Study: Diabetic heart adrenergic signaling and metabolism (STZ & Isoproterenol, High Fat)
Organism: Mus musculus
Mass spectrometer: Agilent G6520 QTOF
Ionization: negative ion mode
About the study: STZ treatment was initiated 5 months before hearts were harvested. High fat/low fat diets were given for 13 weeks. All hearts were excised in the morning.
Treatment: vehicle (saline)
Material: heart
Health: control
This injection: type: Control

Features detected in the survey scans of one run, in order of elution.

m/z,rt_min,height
294.809,12.93,3.9e3
60.990,12.93,2.2e3
312.781,12.93,2.0e3
434.717,12.93,1.0e3
506.652,12.93,9.5e2
278.836,12.95,2.5e3
72.965,12.95,1.5e3
360.779,12.95,9.3e2
384.719,12.95,8.4e2
302.769,12.96,9.8e2
238.850,12.98,3.5e3
441.116,12.98,3.4e3
337.065,12.98,2.1e3
290.075,12.98,1.6e3
191.057,13.00,8.3e2
490.676,13.00,8.0e2
249.014,13.01,8.8e2
196.914,13.03,1.3e3
140.931,13.03,8.1e2
195.042,13.06,3.2e3
334.811,13.06,1.0e3
790.504,13.06,9.0e2
136.928,13.06,8.5e2
302.768,13.08,8.0e2
416.745,13.10,1.5e3
862.495,13.10,1.0e3
360.784,13.11,8.0e2
835.505,13.13,3.2e3
490.682,13.13,1.1e3
529.270,13.13,1.0e3
230.901,13.13,1.0e3
872.459,13.15,1.2e3
448.688,13.15,9.4e2
366.747,13.16,1.6e3
180.944,13.18,1.1e3
503.257,13.20,9.7e2
384.714,13.21,8.8e2
210.905,13.21,8.1e2
836.504,13.25,9.3e2
515.262,13.25,8.7e2
818.540,13.25,8.3e2
156.905,13.26,1.7e3
117.012,13.26,1.3e3
304.763,13.26,1.2e3
260.105,13.26,1.1e3
489.254,13.26,1.1e3
248.962,13.30,1.1e3
116.029,13.30,1.1e3
531.269,13.30,8.3e2
501.245,13.31,8.6e2
256.226,13.33,1.1e3
405.142,13.33,9.9e2
862.497,13.35,9.2e2
188.897,13.38,1.4e3
334.808,13.38,1.0e3
302.766,13.38,7.9e2
270.836,13.40,1.2e3
836.489,13.40,1.2e3
288.792,13.41,8.6e2
448.097,13.45,1.0e3
248.964,13.45,9.0e2
214.862,13.51,9.2e2
334.812,13.53,9.3e2
836.504,13.56,1.1e3
286.798,13.56,8.3e2
110.893,13.58,3.5e3
296.807,13.58,1.6e3
487.264,13.63,1.4e3
193.028,13.63,9.3e2
354.766,13.63,8.1e2
352.772,13.64,1.1e3
156.903,13.68,1.4e3
312.784,13.68,1.3e3
489.257,13.68,1.2e3
370.738,13.68,9.0e2
288.792,13.71,8.2e2
390.118,13.71,8.0e2
333.047,13.73,2.6e3
869.535,13.73,1.1e3
196.912,13.76,1.0e3
461.253,13.76,9.7e2
470.238,13.78,1.1e3
503.253,13.78,8.1e2
154.908,13.79,4.5e3
180.946,13.81,9.3e2
245.906,13.88,2.0e3
347.876,13.88,9.3e2
283.899,13.88,9.0e2
227.935,13.89,3.1e3
291.912,13.89,3.1e3
307.886,13.89,2.5e3
837.359,13.89,9.8e2
191.977,13.89,8.0e2
362.948,13.91,4.4e3
340.968,13.91,3.9e3
225.942,13.91,3.6e3
324.993,13.91,2.7e3
209.968,13.91,2.4e3
189.980,13.91,1.9e3
346.975,13.91,1.3e3
229.931,13.91,1.1e3
205.952,13.91,9.9e2
275.935,13.91,8.9e2
251.977,13.93,1.2e3
380.921,13.93,1.2e3
450.903,13.93,9.7e2
88.035,13.94,3.9e3
71.010,13.94,3.1e3
360.987,13.94,2.5e3
525.971,13.94,1.8e3
394.935,13.94,1.6e3
134.888,13.96,1.7e3
323.034,13.96,1.7e3
256.225,13.96,1.2e3
509.995,13.96,1.0e3
615.899,13.96,8.0e2
539.986,13.98,2.7e3
524.011,13.98,1.7e3
545.992,13.98,1.1e3
583.949,13.98,9.8e2
201.994,14.03,8.6e2
337.049,14.04,4.1e3
219.968,14.04,4.0e3
205.992,14.04,2.0e3
782.966,14.04,8.9e2
203.995,14.06,4.4e3
223.983,14.06,3.6e3
613.935,14.06,3.3e3
591.954,14.06,3.3e3
553.999,14.06,3.1e3
560.008,14.06,2.8e3
597.962,14.06,2.1e3
629.911,14.06,2.1e3
538.025,14.06,1.9e3
979.609,14.06,1.8e3
687.865,14.06,9.4e2
359.029,14.06,8.4e2
221.967,14.08,1.9e3
480.881,14.08,1.4e3
798.937,14.08,1.0e3
482.880,14.08,9.2e2
649.911,14.08,8.5e2
836.894,14.08,7.9e2
466.905,14.09,1.1e3
265.993,14.11,2.0e3
464.909,14.11,1.9e3
448.937,14.11,1.4e3
671.891,14.11,8.2e2
321.901,14.13,2.7e3
281.965,14.13,2.4e3
297.915,14.13,9.7e2
446.942,14.13,9.4e2
361.891,14.13,9.3e2
317.929,14.13,9.2e2
305.927,14.14,3.5e3
259.920,14.14,2.8e3
225.975,14.14,1.1e3
395.831,14.14,1.1e3
313.886,14.14,9.9e2
289.954,14.16,1.3e3
379.862,14.18,9.0e2
196.914,14.19,9.7e2
284.255,14.21,8.1e2
108.896,14.22,2.0e3
294.810,14.22,1.6e3
222.876,14.22,1.2e3
114.975,14.22,9.9e2
296.808,14.22,9.0e2
116.954,14.24,1.6e3
503.256,14.24,9.1e2
228.835,14.24,8.4e2
358.786,14.26,1.1e3
145.050,14.26,1.0e3
180.943,14.26,9.6e2
247.028,14.26,9.2e2
342.813,14.26,8.6e2
441.117,14.27,2.2e3
110.893,14.27,1.5e3
160.053,14.27,1.3e3
310.783,14.27,1.1e3
196.912,14.27,8.0e2
292.816,14.29,1.3e3
278.837,14.29,1.3e3
374.760,14.29,8.1e2
276.842,14.31,1.9e3
260.868,14.31,9.2e2
188.893,14.31,8.1e2
120.032,14.32,7.9e2
204.903,14.34,2.6e3
443.116,14.34,1.3e3
198.943,14.36,8.8e2
325.016,14.36,8.3e2
156.907,14.37,1.3e3
429.011,14.37,1.2e3
509.068,14.37,1.2e3
368.745,14.37,8.1e2
525.042,14.39,3.0e3
156.905,14.39,1.4e3
562.016,14.39,1.2e3
489.257,14.39,1.0e3
563.012,14.39,9.8e2
561.012,14.39,9.4e2
515.266,14.39,9.0e2
249.022,14.39,8.2e2
523.060,14.41,2.3e3
72.966,14.41,1.3e3
461.259,14.41,9.5e2
577.991,14.42,2.6e3
662.081,14.42,1.4e3
247.032,14.44,1.1e3
145.051,14.47,8.3e2
114.973,14.47,8.0e2
345.076,14.51,9.2e2
423.087,14.51,9.1e2
230.834,14.51,8.0e2
419.047,14.52,1.5e3
260.870,14.56,1.2e3
253.037,14.59,1.2e3
156.911,14.59,1.1e3
447.250,14.59,8.5e2
154.908,14.64,4.1e3
154.936,14.64,3.6e3
461.255,14.64,8.4e2
198.942,14.64,8.4e2
212.865,14.67,9.0e2
210.991,14.72,1.1e3
991.922,14.76,8.4e2
60.990,14.77,2.0e3
232.914,14.79,1.2e3
887.522,14.84,8.5e2
399.016,14.95,2.0e3
345.078,14.95,1.1e3
383.041,14.95,9.7e2
147.059,14.97,8.9e2
156.982,14.99,9.2e2
238.856,15.00,9.9e2
140.933,15.00,9.1e2
116.954,15.04,1.8e3
247.035,15.04,1.7e3
258.912,15.04,8.5e2
276.977,15.05,2.0e3
261.006,15.05,1.0e3
116.957,15.07,1.1e3
501.243,15.07,8.4e2
146.035,15.10,9.2e2
232.912,15.15,1.6e3
198.944,15.15,1.1e3
1112.961,15.17,8.3e2
122.961,15.19,1.3e3
258.026,15.20,9.1e2
180.944,15.20,8.0e2
249.026,15.29,9.0e2
132.929,15.30,1.1e3
272.044,15.32,1.7e3
489.259,15.32,1.4e3
170.997,15.32,8.1e2
327.054,15.35,1.2e3
289.104,15.37,3.5e3
442.121,15.37,1.0e3
156.905,15.37,8.7e2
388.117,15.37,8.3e2
482.992,15.39,2.2e3
467.020,15.40,1.7e3
258.912,15.40,1.2e3
274.041,15.40,1.1e3
387.103,15.42,2.4e3
345.076,15.47,1.1e3
136.929,15.53,1.2e3
282.239,15.53,1.0e3
134.887,15.57,1.5e3
122.970,15.58,1.3e3
503.255,15.60,1.0e3
470.239,15.62,1.3e3
145.052,15.62,1.0e3
444.225,15.62,9.1e2
122.974,15.63,2.8e3
154.934,15.65,3.8e3
328.044,15.65,2.7e3
167.029,15.65,9.3e2
244.045,15.65,8.9e2
344.018,15.67,3.9e3
182.049,15.67,3.7e3
242.069,15.67,2.8e3
218.025,15.68,8.6e2
449.272,15.68,8.1e2
78.954,15.70,1.8e3
95.957,15.70,1.1e3
487.265,15.72,2.5e3
272.077,15.72,2.1e3
472.233,15.72,1.1e3
308.063,15.73,2.5e3
515.268,15.73,1.0e3
96.964,15.75,2.6e3
244.049,15.75,1.0e3
501.247,15.75,1.0e3
194.896,15.75,9.0e2
345.075,15.77,1.5e3
1112.951,15.77,1.2e3
503.261,15.77,1.1e3
201.015,15.77,8.0e2
581.345,15.78,8.0e2
513.275,15.82,1.0e3
347.078,15.82,8.2e2
255.064,15.83,1.2e3
529.273,15.85,8.4e2
198.942,15.92,1.0e3
249.022,15.93,9.3e2
447.254,15.97,9.7e2
325.013,15.98,1.6e3
274.040,16.00,1.2e3
174.948,16.00,9.9e2
693.954,16.02,8.0e2
828.964,16.05,1.4e3
488.259,16.05,1.0e3
116.951,16.08,1.3e3
327.012,16.12,8.5e2
714.141,16.15,1.4e3
145.052,16.18,1.0e3
132.929,16.18,9.8e2
603.940,16.21,1.5e3
248.963,16.21,8.4e2
444.224,16.23,9.4e2
194.900,16.25,1.2e3
176.036,16.25,9.0e2
447.260,16.26,9.2e2
196.896,16.26,8.0e2
78.954,16.28,1.5e3
146.037,16.28,9.5e2
488.266,16.28,9.0e2
501.244,16.30,8.3e2
161.986,16.31,8.3e2
258.909,16.35,1.5e3
249.024,16.35,9.3e2
174.946,16.36,9.3e2
347.075,16.41,8.3e2
234.911,16.46,1.2e3
156.934,16.48,8.1e2
292.878,16.50,8.2e2
122.961,16.51,1.6e3
959.942,16.53,1.2e3
503.257,16.55,1.0e3
581.345,16.55,8.6e2
515.265,16.58,1.0e3
447.254,16.60,9.1e2
714.142,16.61,1.6e3
256.225,16.65,1.1e3
156.936,16.65,8.0e2
435.265,16.66,9.8e2
449.278,16.66,9.0e2
513.273,16.66,9.0e2
249.023,16.71,1.2e3
248.963,16.71,8.4e2
247.031,16.73,1.9e3
463.254,16.73,8.0e2
141.010,16.75,9.4e2
174.945,16.78,8.9e2
447.260,16.78,8.9e2
447.255,16.79,1.1e3
501.240,16.81,9.4e2
132.927,16.83,8.9e2
112.045,16.86,9.9e2
513.279,16.86,8.6e2
938.971,16.88,1.1e3
292.878,16.91,1.1e3
325.011,16.93,1.8e3
489.259,16.94,1.5e3
274.040,16.96,1.2e3
249.021,16.96,8.2e2
390.240,16.96,8.0e2
447.260,16.98,1.0e3
444.223,17.03,8.1e2
116.950,17.04,1.5e3
174.948,17.08,8.2e2
513.274,17.09,9.6e2
489.258,17.14,1.3e3
959.943,17.14,1.1e3
488.264,17.14,9.3e2
274.043,17.16,8.8e2
461.257,17.19,1.5e3
198.944,17.19,1.4e3
310.888,17.21,9.9e2
473.258,17.23,8.5e2
408.265,17.24,8.0e2
345.076,17.33,1.1e3
134.888,17.33,1.1e3
434.279,17.33,1.0e3
174.944,17.34,1.0e3
207.058,17.38,1.3e3
581.347,17.39,7.9e2
327.008,17.44,8.8e2
603.940,17.46,1.4e3
503.250,17.46,8.5e2
938.972,17.51,9.7e2
268.888,17.51,9.1e2
515.266,17.52,8.7e2
214.905,17.54,1.5e3
214.906,17.59,1.4e3
204.904,17.59,8.9e2
434.280,17.59,8.5e2
116.953,17.61,1.2e3
